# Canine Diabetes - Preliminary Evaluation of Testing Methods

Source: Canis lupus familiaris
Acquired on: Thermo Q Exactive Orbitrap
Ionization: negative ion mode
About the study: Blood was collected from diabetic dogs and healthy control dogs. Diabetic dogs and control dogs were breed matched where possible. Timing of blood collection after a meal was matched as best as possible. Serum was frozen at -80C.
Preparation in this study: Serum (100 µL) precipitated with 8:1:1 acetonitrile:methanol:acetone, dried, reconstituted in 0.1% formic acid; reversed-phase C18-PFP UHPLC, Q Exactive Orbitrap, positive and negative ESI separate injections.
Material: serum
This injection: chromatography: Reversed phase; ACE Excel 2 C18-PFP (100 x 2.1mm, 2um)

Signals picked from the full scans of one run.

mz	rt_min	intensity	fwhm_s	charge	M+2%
511.291	14.05	9.2e4	3	1	-
112.999	14.06	1.3e5	12	-	-
116.895	14.07	1.1e5	19	-	-
99.925	14.08	2.9e5	2	-	-
626.276	14.08	1.1e5	3	1	-
622.334	14.08	7.7e4	3	1	-
117.060	14.09	7.5e4	4	-	-
116.895	14.10	1.1e5	2	-	-
824.545	14.11	1.3e5	62	-	-
299.259	14.12	1.4e5	2	-	-
247.170	14.12	1.2e5	2	1	-
747.566	14.14	1.1e5	51	-	-
98.939	14.14	1.8e5	8	-	-
361.205	14.15	1.5e5	3	1	-
120.996	14.15	8.5e4	2	-	-
745.551	14.16	1.3e5	40	-	-
116.963	14.17	1.2e5	2	-	-
895.552	14.17	8.3e4	47	-	-
99.925	14.18	3.1e5	6	-	-
116.895	14.18	1.2e5	6	-	-
271.228	14.18	8.3e4	2	1	-
894.548	14.19	1.4e5	50	-	-
99.925	14.20	3.0e5	2	-	-
96.969	14.22	9.4e4	8	-	-
117.061	14.25	7.4e4	4	-	-
299.259	14.25	2.5e5	2	1	-
159.939	14.25	1.5e5	51	-	-
480.310	14.27	4.1e5	3	1	4
136.051	14.27	8.2e4	4	-	-
124.052	14.27	7.5e4	4	-	-
107.036	14.28	2.4e5	4	-	-
110.036	14.28	1.2e5	4	-	-
116.961	14.28	1.2e5	10	-	-
96.969	14.28	8.7e4	20	-	-
293.179	14.28	2.2e5	11	-	-
98.939	14.28	1.9e5	10	-	-
199.851	14.28	9.5e4	48	-	-
102.933	14.29	1.9e5	65	-	-
212.911	14.32	1.1e5	49	-	-
167.837	14.33	8.9e4	45	-	-
299.259	14.34	3.2e5	2	1	-
98.939	14.34	1.7e5	3	-	-
218.853	14.35	2.9e5	51	-	-
287.223	14.35	2.1e5	2	1	-
161.935	14.35	1.1e5	51	-	-
185.916	14.35	7.9e4	50	-	-
153.868	14.35	1.5e5	50	-	-
169.834	14.36	1.1e5	43	-	-
184.916	14.36	5.6e5	51	-	-
174.887	14.36	1.4e5	50	-	-
898.491	14.37	2.4e5	43	-	-
155.866	14.37	9.6e4	50	-	-
116.962	14.37	1.3e5	2	-	-
162.931	14.38	1.5e5	51	-	-
112.999	14.40	1.2e5	15	-	-
214.859	14.41	9.6e4	36	-	-
640.292	14.44	4.0e5	4	1	14
636.349	14.44	2.2e5	4	-	-
558.333	14.45	1.7e5	4	1	36
580.235	14.47	2.5e5	3	1	14
548.297	14.48	1.5e5	3	1	-
116.795	14.48	7.1e4	4	-	-
117.061	14.49	1.1e5	2	-	-
116.798	14.50	7.3e4	2	-	-
98.939	14.50	2.0e5	11	-	-
174.863	14.50	9.1e4	50	-	-
99.925	14.51	3.1e5	19	-	-
256.846	14.53	2.6e5	48	-	-
116.962	14.53	1.3e5	7	-	-
217.854	14.54	2.0e5	45	-	-
829.574	14.54	1.4e5	51	-	-
220.849	14.54	1.1e5	49	-	-
816.523	14.54	9.5e4	49	-	-
899.494	14.54	1.6e5	39	1	-
924.506	14.56	9.1e4	31	-	-
299.259	14.57	6.1e5	2	1	3
116.962	14.57	1.3e5	6	-	-
145.052	14.59	1.6e5	5	-	-
93.007	14.62	8.4e4	12	-	-
716.292	14.62	1.1e5	7	-	-
508.335	14.62	3.2e5	5	1	-
213.015	14.62	9.9e4	6	-	-
638.298	14.62	9.7e4	6	-	-
709.284	14.62	7.2e4	7	-	-
560.331	14.63	2.4e5	6	1	5
559.337	14.63	1.9e5	6	-	-
668.289	14.63	7.8e4	5	-	-
509.337	14.64	8.4e4	4	-	-
196.025	14.64	8.8e4	5	-	-
117.060	14.64	7.9e4	2	-	-
205.937	14.65	1.4e5	3	-	-
637.353	14.65	2.2e5	7	-	-
116.795	14.65	7.4e4	3	-	-
203.939	14.66	1.5e5	5	-	-
109.041	14.66	3.9e5	3	-	-
145.052	14.66	3.8e5	2	-	-
130.041	14.66	3.0e5	2	-	-
131.036	14.66	2.6e5	2	-	-
136.052	14.66	2.5e5	1	-	-
116.025	14.66	2.3e5	3	-	-
